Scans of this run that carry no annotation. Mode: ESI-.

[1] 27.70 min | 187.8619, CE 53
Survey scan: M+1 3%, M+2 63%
MZ = [61.9884,141.8694,159.8800,187.8622]
abundance = [100,59,41,7]

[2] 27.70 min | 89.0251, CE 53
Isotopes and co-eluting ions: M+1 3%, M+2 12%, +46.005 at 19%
MZ = [52.9522,56.1289,58.0015,89.0253]
abundance = [3,3,4,100]

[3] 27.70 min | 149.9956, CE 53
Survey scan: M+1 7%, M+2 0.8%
MZ = [91.9933,106.0064,109.9882,149.9956]
abundance = [54,59,39,100]

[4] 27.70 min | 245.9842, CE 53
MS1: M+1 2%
MZ = [61.9884]
abundance = [100]

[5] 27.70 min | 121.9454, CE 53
MZ = [50.0278,61.9883,63.9927,90.9844,91.9893,91.9941]
abundance = [2,100,3,3,5,3]

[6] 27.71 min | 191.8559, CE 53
MZ = [61.9883,92.9991,145.8636,163.8739,191.8562]
abundance = [100,6,46,26,6]

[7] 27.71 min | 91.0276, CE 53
MZ = [51.2825,58.9968,63.3288,63.4462,67.6718,73.0893]
abundance = [73,97,93,93,100,96]

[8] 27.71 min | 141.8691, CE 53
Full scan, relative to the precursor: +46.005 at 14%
MZ = [58.1010,59.4187,75.5667,76.7190,90.8242,91.5528,91.9888]
abundance = [78,68,71,83,75,86,100]

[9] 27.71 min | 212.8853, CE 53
MZ = [60.9739,61.9883,91.9913,120.9001,121.8495,184.9026,202.2008]
abundance = [16,97,40,100,16,23,17]

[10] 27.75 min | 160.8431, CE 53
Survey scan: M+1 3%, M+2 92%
MZ = [57.0407,88.1221,91.9914,127.9046,160.8434]
abundance = [2,3,4,3,100]

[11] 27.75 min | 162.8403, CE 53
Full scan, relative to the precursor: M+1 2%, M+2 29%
MZ = [51.9879,53.0724,61.9884,63.9020,69.0278,98.8995,162.8404]
abundance = [2,2,56,2,2,3,100]

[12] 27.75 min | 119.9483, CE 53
MZ = [61.9884]
abundance = [100]

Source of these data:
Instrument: Thermo Q Exactive Orbitrap
Sample: run type: blank
Project: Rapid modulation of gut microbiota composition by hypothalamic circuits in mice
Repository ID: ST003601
